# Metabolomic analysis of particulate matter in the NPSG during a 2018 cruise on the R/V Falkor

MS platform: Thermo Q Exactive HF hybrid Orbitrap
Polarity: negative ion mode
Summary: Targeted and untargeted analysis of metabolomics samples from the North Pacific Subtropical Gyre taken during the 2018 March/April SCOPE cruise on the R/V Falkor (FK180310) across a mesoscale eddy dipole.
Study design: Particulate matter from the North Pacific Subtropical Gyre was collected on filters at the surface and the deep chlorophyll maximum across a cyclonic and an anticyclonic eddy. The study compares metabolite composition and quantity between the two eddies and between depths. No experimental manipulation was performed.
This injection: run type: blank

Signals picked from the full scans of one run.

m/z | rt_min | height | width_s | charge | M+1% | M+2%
209.094 | 1.74 | 1.4e6 | 6 | 1 | 8 | -
157.123 | 1.77 | 9.0e5 | 8 | 1 | 11 | -
60.983 | 1.86 | 9.1e5 | 11 | - | - | -
83.024 | 1.92 | 4.4e6 | 8 | - | - | -
82.029 | 1.92 | 1.4e6 | 8 | - | - | -
82.040 | 1.92 | 1.1e6 | 8 | - | - | -
65.013 | 1.92 | 1.1e6 | 8 | - | - | -
65.997 | 1.92 | 9.1e5 | 8 | - | - | -
106.040 | 2.00 | 1.4e7 | 10 | 1 | 5 | -
107.035 | 2.00 | 4.6e6 | 9 | - | - | -
145.051 | 2.00 | 1.5e6 | 17 | - | - | -
120.056 | 2.00 | 1.2e6 | 5 | - | - | -
118.040 | 2.00 | 1.0e6 | 5 | - | - | -
130.040 | 2.00 | 1.0e6 | 5 | - | - | -
121.051 | 2.00 | 1.0e6 | 11 | - | - | -
157.051 | 2.00 | 9.8e5 | 5 | - | - | -
131.035 | 2.00 | 9.7e5 | 6 | - | - | -
171.067 | 2.00 | 9.3e5 | 11 | - | - | -
207.012 | 2.03 | 8.4e5 | 6 | 1 | 10 | -
83.024 | 2.11 | 3.7e6 | 7 | 1 | 4 | -
109.040 | 2.11 | 2.5e6 | 6 | - | - | -
91.029 | 2.11 | 1.7e6 | 7 | - | - | -
65.013 | 2.11 | 9.9e5 | 4 | - | - | -
82.040 | 2.11 | 9.5e5 | 7 | - | - | -
92.024 | 2.11 | 9.5e5 | 15 | - | - | -
68.013 | 2.11 | 8.9e5 | 7 | - | - | -
82.029 | 2.11 | 8.7e5 | 5 | - | - | -
132.056 | 2.12 | 2.2e6 | 5 | - | - | -
120.056 | 2.12 | 1.1e6 | 5 | - | - | -
118.040 | 2.12 | 9.5e5 | 4 | - | - | -
115.075 | 2.15 | 1.9e6 | 4 | - | - | -
277.129 | 2.15 | 1.5e6 | 7 | 1 | 10 | -
91.021 | 2.17 | 8.1e6 | 6 | - | - | -
180.033 | 2.17 | 2.1e6 | 5 | - | - | -
60.983 | 2.19 | 9.4e5 | 5 | - | - | -
107.035 | 2.25 | 3.1e6 | 5 | 1 | 5 | -
132.056 | 2.25 | 2.0e6 | 5 | - | - | -
145.051 | 2.25 | 1.1e6 | 6 | - | - | -
171.067 | 2.25 | 9.2e5 | 5 | - | - | -
120.056 | 2.25 | 8.5e5 | 5 | - | - | -
118.040 | 2.25 | 8.4e5 | 5 | - | - | -
61.001 | 2.29 | 8.1e5 | 5 | - | - | -
74.993 | 2.35 | 1.9e6 | 129 | - | - | -
60.008 | 2.41 | 2.0e6 | 90 | - | - | -
156.012 | 2.45 | 2.0e6 | 98 | - | - | -
60.983 | 2.54 | 8.4e5 | 17 | - | - | -
91.029 | 2.55 | 1.7e6 | 27 | - | - | -
82.040 | 2.55 | 8.2e5 | 6 | - | - | -
83.024 | 2.57 | 3.7e6 | 9 | - | - | -
65.013 | 2.57 | 1.2e6 | 4 | - | - | -
92.024 | 2.57 | 8.9e5 | 14 | - | - | -
82.029 | 2.57 | 8.1e5 | 9 | - | - | -
106.040 | 2.61 | 1.1e7 | 19 | - | - | -
107.035 | 2.61 | 3.2e6 | 12 | - | - | -
132.056 | 2.61 | 2.0e6 | 10 | - | - | -
145.051 | 2.61 | 1.3e6 | 12 | - | - | -
131.035 | 2.61 | 1.0e6 | 4 | - | - | -
130.040 | 2.61 | 9.3e5 | 4 | - | - | -
105.045 | 2.61 | 9.2e5 | 19 | - | - | -
121.051 | 2.61 | 9.0e5 | 19 | - | - | -
171.067 | 2.61 | 8.5e5 | 7 | - | - | -
118.040 | 2.61 | 8.2e5 | 4 | - | - | -
60.983 | 2.64 | 1.0e6 | 6 | - | - | -
60.983 | 2.77 | 8.6e5 | 5 | - | - | -
129.060 | 2.78 | 2.7e6 | 20 | 1 | 6 | -
124.990 | 2.97 | 1.1e6 | 17 | - | - | -
60.983 | 2.98 | 9.9e5 | 17 | - | - | -
171.067 | 3.01 | 8.8e5 | 4 | - | - | -
60.983 | 3.21 | 1.0e6 | 17 | - | - | -
106.040 | 3.26 | 1.5e7 | 4 | 1 | 5 | -
107.035 | 3.26 | 5.0e6 | 4 | - | - | -
132.056 | 3.26 | 3.3e6 | 4 | 1 | 7 | -
91.029 | 3.26 | 2.0e6 | 4 | - | - | -
145.051 | 3.26 | 1.8e6 | 4 | - | - | -
120.056 | 3.26 | 1.6e6 | 4 | - | - | -
121.051 | 3.26 | 1.5e6 | 5 | - | - | -
171.067 | 3.26 | 1.3e6 | 4 | - | - | -
130.040 | 3.26 | 1.2e6 | 4 | - | - | -
105.045 | 3.26 | 1.2e6 | 4 | - | - | -
118.040 | 3.26 | 1.2e6 | 4 | - | - | -
131.035 | 3.26 | 1.2e6 | 4 | - | - | -
157.051 | 3.26 | 1.1e6 | 4 | - | - | -
133.051 | 3.26 | 9.8e5 | 4 | - | - | -
134.035 | 3.26 | 9.5e5 | 4 | - | - | -
136.051 | 3.26 | 9.3e5 | 4 | - | - | -
159.067 | 3.26 | 9.2e5 | 4 | - | - | -
163.062 | 3.26 | 8.9e5 | 5 | - | - | -
186.078 | 3.26 | 8.9e5 | 4 | - | - | -
148.051 | 3.26 | 8.9e5 | 4 | - | - | -
150.066 | 3.26 | 8.6e5 | 4 | - | - | -
92.024 | 3.26 | 8.5e5 | 10 | - | - | -
147.067 | 3.26 | 8.3e5 | 5 | - | - | -
82.040 | 3.33 | 8.5e5 | 11 | - | - | -
60.983 | 3.43 | 9.5e5 | 20 | - | - | -
106.040 | 3.46 | 7.6e6 | 5 | - | - | -
107.035 | 3.46 | 2.3e6 | 5 | - | - | -
145.051 | 3.46 | 9.2e5 | 4 | - | - | -
115.026 | 3.52 | 2.0e6 | 15 | 1 | 6 | -
114.019 | 3.52 | 1.1e6 | 16 | - | - | -
83.024 | 3.59 | 2.8e6 | 6 | - | - | -
61.001 | 3.59 | 1.0e6 | 20 | - | - | -
106.040 | 3.61 | 1.3e7 | 5 | - | - | -
107.035 | 3.61 | 4.0e6 | 5 | - | - | -
132.056 | 3.61 | 2.5e6 | 5 | - | - | -
109.040 | 3.61 | 2.3e6 | 5 | - | - | -
91.029 | 3.61 | 1.8e6 | 5 | - | - | -
145.051 | 3.61 | 1.6e6 | 5 | - | - | -
120.056 | 3.61 | 1.3e6 | 5 | - | - | -
105.045 | 3.61 | 1.1e6 | 5 | - | - | -
121.051 | 3.61 | 1.1e6 | 5 | - | - | -
65.013 | 3.61 | 9.6e5 | 5 | - | - | -
92.024 | 3.61 | 9.5e5 | 5 | - | - | -
171.067 | 3.61 | 9.2e5 | 5 | - | - | -
82.040 | 3.61 | 8.9e5 | 6 | - | - | -
130.040 | 3.61 | 8.8e5 | 5 | - | - | -
157.051 | 3.61 | 8.4e5 | 5 | - | - | -
118.040 | 3.61 | 8.2e5 | 14 | - | - | -
60.983 | 3.76 | 1.0e6 | 17 | - | - | -
248.973 | 3.78 | 3.0e7 | 541 | - | - | -
118.040 | 3.96 | 8.1e5 | 5 | - | - | -
83.024 | 4.05 | 2.2e6 | 19 | - | - | -
109.040 | 4.05 | 1.7e6 | 5 | - | - | -
145.051 | 4.05 | 1.2e6 | 5 | - | - | -
60.983 | 4.05 | 8.9e5 | 11 | - | - | -
106.040 | 4.07 | 1.1e7 | 5 | 1 | 5 | -
107.035 | 4.07 | 3.0e6 | 5 | - | - | -
132.056 | 4.08 | 2.4e6 | 5 | - | - | -
120.056 | 4.08 | 1.1e6 | 5 | - | - | -
121.051 | 4.08 | 1.1e6 | 6 | - | - | -
130.040 | 4.08 | 9.1e5 | 6 | - | - | -
171.067 | 4.08 | 8.1e5 | 5 | - | - | -
132.056 | 4.14 | 1.9e6 | 8 | - | - | -
120.056 | 4.14 | 1.0e6 | 8 | - | - | -
121.051 | 4.14 | 8.4e5 | 4 | - | - | -
136.040 | 4.16 | 2.9e6 | 19 | - | - | -
60.983 | 4.23 | 9.0e5 | 8 | - | - | -
65.013 | 4.26 | 9.3e5 | 4 | - | - | -
60.983 | 4.34 | 9.8e5 | 17 | - | - | -
60.983 | 4.59 | 8.2e5 | 7 | - | - | -
107.035 | 4.63 | 1.8e6 | 6 | - | - | -
106.040 | 4.65 | 6.9e6 | 6 | 1 | 5 | -
83.024 | 4.65 | 2.0e6 | 6 | - | - | -
109.040 | 4.65 | 1.5e6 | 6 | - | - | -
132.056 | 4.65 | 1.2e6 | 6 | - | - | -
91.029 | 4.65 | 1.1e6 | 6 | - | - | -
61.001 | 4.68 | 1.1e6 | 81 | - | - | -
83.024 | 4.77 | 2.0e6 | 6 | - | - | -
62.996 | 4.81 | 6.0e6 | 555 | - | - | -
94.979 | 4.83 | 4.3e6 | 529 | - | - | -
179.087 | 4.95 | 1.4e6 | 21 | 1 | 11 | -
60.983 | 4.95 | 9.9e5 | 34 | - | - | -
107.035 | 5.01 | 2.2e6 | 4 | - | - | -
61.987 | 5.04 | 4.2e6 | 5 | - | - | -
106.040 | 5.12 | 9.3e6 | 10 | - | - | -
132.056 | 5.12 | 1.6e6 | 10 | - | - | -
120.056 | 5.12 | 9.2e5 | 5 | - | - | -
130.040 | 5.12 | 8.5e5 | 6 | - | - | -
61.987 | 5.18 | 1.1e7 | 15 | - | - | -
83.024 | 5.21 | 2.0e6 | 15 | - | - | -
61.987 | 5.35 | 6.8e6 | 17 | - | - | -
109.040 | 5.38 | 1.5e6 | 6 | - | - | -
60.983 | 5.38 | 9.2e5 | 14 | - | - | -
106.040 | 5.40 | 1.4e7 | 4 | 1 | 5 | -
107.035 | 5.40 | 4.3e6 | 4 | - | - | -
132.056 | 5.40 | 2.4e6 | 4 | 1 | 8 | -
91.029 | 5.40 | 1.7e6 | 4 | - | - | -
145.051 | 5.40 | 1.6e6 | 4 | - | - | -
130.040 | 5.40 | 1.2e6 | 4 | - | - | -
120.056 | 5.40 | 1.1e6 | 4 | - | - | -
131.035 | 5.40 | 1.1e6 | 4 | - | - | -
121.051 | 5.40 | 1.0e6 | 4 | - | - | -
105.045 | 5.40 | 1.0e6 | 4 | - | - | -
171.067 | 5.40 | 9.5e5 | 4 | - | - | -
118.040 | 5.40 | 9.4e5 | 4 | - | - | -
133.051 | 5.40 | 8.7e5 | 4 | - | - | -
157.051 | 5.40 | 8.5e5 | 4 | - | - | -
148.051 | 5.40 | 8.2e5 | 4 | - | - | -
83.024 | 5.41 | 2.6e6 | 5 | - | - | -
65.013 | 5.41 | 8.9e5 | 5 | - | - | -
60.983 | 5.47 | 9.2e5 | 4 | - | - | -
106.040 | 5.60 | 1.3e7 | 5 | 1 | 6 | -
83.024 | 5.60 | 2.9e6 | 4 | - | - | -
109.040 | 5.60 | 2.0e6 | 5 | - | - | -
91.029 | 5.60 | 1.6e6 | 7 | - | - | -
145.051 | 5.60 | 1.3e6 | 5 | - | - | -
65.013 | 5.60 | 9.7e5 | 5 | - | - | -
82.040 | 5.60 | 9.0e5 | 6 | - | - | -
107.035 | 5.61 | 3.5e6 | 5 | - | - | -
132.056 | 5.61 | 2.2e6 | 5 | - | - | -
130.040 | 5.61 | 1.3e6 | 4 | - | - | -
120.056 | 5.61 | 1.2e6 | 5 | - | - | -
105.045 | 5.61 | 9.9e5 | 5 | - | - | -
118.040 | 5.61 | 9.6e5 | 4 | - | - | -
60.983 | 5.61 | 9.6e5 | 7 | - | - | -
131.035 | 5.61 | 9.4e5 | 4 | - | - | -
121.051 | 5.61 | 9.4e5 | 5 | - | - | -
157.051 | 5.61 | 8.3e5 | 5 | - | - | -
61.987 | 5.67 | 3.0e6 | 20 | - | - | -
60.983 | 5.70 | 8.5e5 | 6 | - | - | -
74.993 | 5.78 | 1.7e6 | 104 | - | - | -
60.983 | 5.86 | 8.9e5 | 15 | - | - | -
107.035 | 5.90 | 2.2e6 | 4 | - | - | -
132.056 | 5.90 | 1.6e6 | 5 | - | - | -
145.051 | 5.90 | 9.1e5 | 5 | - | - | -
120.056 | 5.90 | 8.9e5 | 4 | - | - | -
74.993 | 5.99 | 1.6e6 | 8 | - | - | -
91.029 | 5.99 | 1.1e6 | 5 | - | - | -
60.983 | 6.02 | 8.7e5 | 7 | - | - | -
61.987 | 6.07 | 1.5e6 | 59 | - | - | -
132.056 | 6.09 | 1.3e6 | 6 | 1 | 9 | -
60.983 | 6.09 | 8.2e5 | 5 | - | - | -
106.040 | 6.10 | 7.7e6 | 8 | 1 | 5 | -
83.024 | 6.12 | 2.7e6 | 5 | - | - | -
109.040 | 6.12 | 1.8e6 | 6 | - | - | -
107.035 | 6.13 | 2.4e6 | 8 | - | - | -
145.051 | 6.13 | 1.0e6 | 6 | - | - | -
82.029 | 6.13 | 8.1e5 | 5 | - | - | -
60.983 | 6.25 | 9.2e5 | 9 | - | - | -
89.023 | 6.27 | 1.1e6 | 33 | - | - | -
60.983 | 6.39 | 9.5e5 | 10 | - | - | -
61.001 | 6.43 | 1.1e6 | 104 | - | - | -
60.983 | 6.52 | 9.0e5 | 6 | - | - | -
60.983 | 6.68 | 8.8e5 | 11 | - | - | -
109.040 | 6.83 | 1.3e6 | 14 | - | - | -
60.983 | 6.85 | 9.3e5 | 8 | - | - | -
61.995 | 7.05 | 8.1e6 | 553 | - | - | -
106.040 | 7.14 | 1.2e7 | 4 | 1 | 6 | -
107.035 | 7.14 | 3.5e6 | 5 | - | - | -
83.024 | 7.14 | 3.3e6 | 4 | - | - | -
109.040 | 7.14 | 2.5e6 | 4 | - | - | -
145.051 | 7.14 | 1.6e6 | 4 | - | - | -
91.029 | 7.14 | 1.6e6 | 4 | - | - | -
92.024 | 7.14 | 1.2e6 | 6 | - | - | -
68.013 | 7.14 | 1.1e6 | 5 | - | - | -
65.013 | 7.14 | 1.1e6 | 5 | - | - | -
148.051 | 7.14 | 1.0e6 | 6 | - | - | -
131.035 | 7.14 | 9.3e5 | 5 | - | - | -
82.029 | 7.14 | 8.5e5 | 6 | - | - | -
134.035 | 7.14 | 8.4e5 | 6 | - | - | -
82.040 | 7.14 | 8.3e5 | 6 | - | - | -
136.051 | 7.14 | 8.2e5 | 8 | - | - | -
60.983 | 7.18 | 1.0e6 | 20 | - | - | -
132.056 | 7.29 | 1.2e6 | 11 | - | - | -
60.983 | 7.37 | 9.4e5 | 15 | - | - | -
106.040 | 7.46 | 4.0e6 | 7 | - | - | -
90.970 | 7.56 | 8.9e5 | 60 | - | - | -
106.040 | 7.61 | 3.9e6 | 10 | - | - | -
60.983 | 7.68 | 9.8e5 | 16 | - | - | -
109.040 | 7.79 | 1.1e6 | 4 | - | - | -
60.983 | 7.82 | 9.6e5 | 16 | - | - | -
132.983 | 7.94 | 1.3e6 | 58 | - | - | -
78.918 | 7.97 | 1.6e6 | 4 | - | - | -
106.040 | 7.99 | 5.5e6 | 14 | - | - | -
107.035 | 7.99 | 1.4e6 | 7 | - | - | -
132.056 | 7.99 | 9.5e5 | 8 | - | - | -
145.051 | 8.06 | 8.1e5 | 12 | - | - | -
132.983 | 8.11 | 1.4e6 | 12 | - | - | -
60.983 | 8.14 | 9.5e5 | 10 | - | - | -
303.681 | 8.17 | 9.9e5 | 45 | - | - | -
60.992 | 8.19 | 5.2e8 | 556 | - | - | -
301.683 | 8.19 | 9.1e5 | 42 | - | - | -
61.001 | 8.22 | 1.0e6 | 45 | - | - | -
184.822 | 8.23 | 1.3e6 | 29 | - | - | -
83.024 | 8.26 | 1.6e6 | 8 | - | - | -
109.040 | 8.26 | 1.4e6 | 9 | - | - | -
180.826 | 8.28 | 1.4e6 | 29 | - | - | -
60.983 | 8.28 | 1.0e6 | 7 | - | - | -
78.918 | 8.32 | 5.1e7 | 35 | - | - | -
142.916 | 8.32 | 6.6e6 | 40 | - | - | -
262.739 | 8.32 | 1.8e6 | 12 | 1 | 15 | 101
80.916 | 8.37 | 6.0e7 | 35 | - | - | -
140.918 | 8.37 | 6.2e6 | 40 | - | - | -
182.824 | 8.38 | 2.5e6 | 29 | - | - | -
76.990 | 8.43 | 1.0e6 | 103 | - | - | -
60.983 | 8.44 | 1.1e6 | 11 | - | - | -
132.983 | 8.47 | 1.5e6 | 11 | - | - | -
132.983 | 8.56 | 1.6e6 | 4 | - | - | -
304.681 | 8.56 | 1.1e6 | 49 | - | - | -
106.040 | 8.64 | 9.6e6 | 4 | 1 | 7 | -
107.035 | 8.64 | 2.7e6 | 4 | - | - | -
83.024 | 8.64 | 2.5e6 | 5 | - | - | -
109.040 | 8.64 | 2.0e6 | 5 | - | - | -
132.056 | 8.64 | 1.7e6 | 5 | 1 | 8 | -
145.051 | 8.64 | 1.5e6 | 4 | - | - | -
91.029 | 8.64 | 1.5e6 | 5 | - | - | -
90.970 | 8.64 | 1.4e6 | 62 | - | - | -
131.035 | 8.64 | 9.9e5 | 4 | - | - | -
120.056 | 8.64 | 8.6e5 | 4 | - | - | -
92.024 | 8.64 | 8.2e5 | 4 | - | - | -
75.993 | 8.69 | 9.3e5 | 114 | - | - | -
74.993 | 8.72 | 6.6e6 | 127 | - | - | -
132.983 | 8.78 | 1.7e6 | 28 | - | - | -
90.970 | 8.78 | 1.4e6 | 30 | - | - | -
60.983 | 8.84 | 8.5e5 | 5 | - | - | -
132.056 | 8.87 | 1.1e6 | 6 | - | - | -
128.891 | 9.00 | 1.6e6 | 5 | - | - | -
96.969 | 9.02 | 1.8e6 | 10 | - | - | -
178.815 | 9.03 | 9.3e5 | 4 | - | - | -
132.867 | 9.03 | 8.4e5 | 43 | - | - | -
197.807 | 9.05 | 9.5e7 | 3 | - | - | -
195.811 | 9.05 | 7.7e7 | 3 | - | - | -
160.841 | 9.05 | 1.6e7 | 3 | - | - | -
162.838 | 9.05 | 1.6e7 | 4 | - | - | -
158.846 | 9.05 | 8.7e5 | 4 | - | - | -
129.892 | 9.17 | 1.4e6 | 6 | - | - | -
131.889 | 9.20 | 1.8e6 | 7 | - | - | -
174.839 | 9.22 | 2.3e6 | 20 | 1 | 12 | 58
172.841 | 9.23 | 1.4e6 | 20 | 1 | 14 | -
129.892 | 9.26 | 2.3e6 | 6 | - | - | -
92.959 | 9.29 | 2.0e6 | 48 | - | - | -
226.809 | 9.34 | 1.8e6 | 19 | 1 | 24 | 44
224.812 | 9.36 | 2.1e6 | 20 | - | - | -
222.815 | 9.36 | 1.2e6 | 19 | - | - | -
83.024 | 9.54 | 1.0e6 | 5 | - | - | -
61.987 | 9.57 | 1.9e6 | 12 | - | - | -
106.040 | 9.63 | 2.0e6 | 9 | 1 | 6 | -
92.927 | 9.77 | 1.2e6 | 45 | - | - | -
70.945 | 9.92 | 1.8e6 | 20 | - | - | -
144.869 | 9.92 | 1.5e6 | 22 | - | - | -
72.942 | 9.97 | 1.5e6 | 21 | - | - | -
146.866 | 9.99 | 1.6e6 | 30 | - | - | -
144.869 | 10.00 | 1.6e6 | 11 | - | - | -
61.987 | 10.05 | 8.4e6 | 26 | - | - | -
130.888 | 10.06 | 5.9e7 | 51 | 1 | 11 | 42
128.891 | 10.06 | 5.4e7 | 50 | 1 | 13 | -
134.883 | 10.06 | 4.3e6 | 49 | 1 | 5 | 6
155.910 | 10.08 | 9.6e5 | 16 | 1 | 14 | 73
110.925 | 10.12 | 6.4e6 | 52 | 1 | 13 | 80
96.969 | 10.12 | 5.3e6 | 64 | 1 | 2 | 42
114.919 | 10.14 | 1.2e6 | 51 | 1 | 8 | -
224.812 | 10.17 | 3.5e6 | 5 | 1 | 22 | 77
222.815 | 10.17 | 1.7e6 | 5 | 1 | 25 | -
228.806 | 10.17 | 1.1e6 | 5 | 1 | 20 | 27
188.879 | 10.17 | 9.2e5 | 7 | 1 | 22 | 46
206.846 | 10.19 | 9.8e5 | 6 | 1 | 24 | 67
92.959 | 10.20 | 2.9e6 | 11 | 1 | 12 | 43
106.040 | 10.20 | 2.0e6 | 4 | - | - | -
61.987 | 10.28 | 3.2e6 | 11 | - | - | -
106.040 | 10.38 | 3.9e6 | 6 | - | - | -
109.040 | 10.38 | 1.1e6 | 6 | - | - | -
83.024 | 10.41 | 1.2e6 | 6 | - | - | -
60.983 | 10.44 | 8.2e5 | 5 | - | - | -
132.983 | 10.46 | 3.3e6 | 212 | - | - | -
61.001 | 10.46 | 8.7e5 | 5 | - | - | -
205.071 | 10.47 | 1.2e6 | 65 | - | - | -
109.040 | 10.54 | 1.2e6 | 6 | - | - | -
134.981 | 10.63 | 9.4e5 | 60 | - | - | -
60.983 | 10.73 | 9.0e5 | 15 | - | - | -
132.056 | 10.76 | 1.2e6 | 11 | - | - | -
94.979 | 10.80 | 3.0e6 | 105 | - | - | -
353.150 | 10.80 | 2.1e6 | 14 | - | - | -
106.040 | 10.90 | 6.1e6 | 7 | 1 | 6 | -
107.035 | 10.90 | 2.6e6 | 5 | - | - | -
83.024 | 10.90 | 1.6e6 | 7 | - | - | -
132.056 | 10.90 | 1.4e6 | 3 | 1 | 11 | -
145.051 | 10.90 | 1.3e6 | 5 | - | - | -
91.029 | 10.90 | 1.1e6 | 5 | - | - | -
60.983 | 10.98 | 9.1e5 | 14 | - | - | -
133.984 | 11.07 | 9.2e5 | 131 | - | - | -
83.024 | 11.08 | 1.6e6 | 4 | - | - | -
145.051 | 11.08 | 8.3e5 | 5 | - | - | -
134.981 | 11.31 | 8.4e5 | 7 | - | - | -
60.983 | 11.35 | 9.4e5 | 19 | - | - | -
83.024 | 11.40 | 1.2e6 | 4 | - | - | -
106.040 | 11.48 | 4.1e6 | 5 | - | - | -
107.035 | 11.48 | 1.4e6 | 5 | - | - | -
134.981 | 11.52 | 8.4e5 | 11 | - | - | -
76.990 | 11.54 | 1.6e6 | 83 | - | - | -
75.993 | 11.58 | 1.3e6 | 90 | - | - | -
83.024 | 11.64 | 1.2e6 | 6 | - | - | -
60.983 | 11.66 | 9.2e5 | 7 | - | - | -
353.150 | 11.67 | 2.2e6 | 12 | - | - | -
76.990 | 11.72 | 1.5e6 | 132 | - | - | -
248.973 | 11.76 | 2.4e7 | 227 | 1 | 2 | -
74.993 | 11.76 | 1.1e7 | 216 | - | - | -
134.981 | 11.88 | 9.1e5 | 127 | - | - | -
60.983 | 11.88 | 9.0e5 | 13 | - | - | -
107.035 | 12.02 | 1.4e6 | 10 | - | - | -
60.983 | 12.06 | 9.9e5 | 22 | - | - | -
90.970 | 12.17 | 3.0e6 | 215 | - | - | -
61.001 | 12.25 | 9.9e5 | 5 | - | - | -
121.043 | 12.29 | 2.1e6 | 12 | 1 | 5 | -
94.979 | 12.29 | 1.9e6 | 17 | - | - | -
147.029 | 12.31 | 8.9e5 | 48 | - | - | -
83.024 | 12.46 | 1.5e6 | 7 | - | - | -
107.035 | 12.46 | 1.4e6 | 7 | - | - | -
91.029 | 12.46 | 8.2e5 | 7 | - | - | -
60.983 | 12.63 | 1.0e6 | 30 | - | - | -
107.035 | 12.67 | 2.0e6 | 5 | - | - | -
60.982 | 12.78 | 8.4e5 | 5 | - | - | -
94.979 | 12.82 | 1.6e6 | 20 | - | - | -
106.040 | 12.84 | 5.2e6 | 6 | - | - | -
83.024 | 12.84 | 1.7e6 | 5 | - | - | -
109.040 | 12.84 | 1.6e6 | 4 | - | - | -
91.029 | 12.84 | 8.8e5 | 5 | - | - | -
145.051 | 12.84 | 8.2e5 | 4 | - | - | -
60.983 | 12.90 | 8.5e5 | 13 | - | - | -
60.983 | 12.99 | 9.2e5 | 13 | - | - | -
75.993 | 13.03 | 1.3e6 | 62 | - | - | -
106.040 | 13.14 | 6.5e6 | 4 | 1 | 6 | -
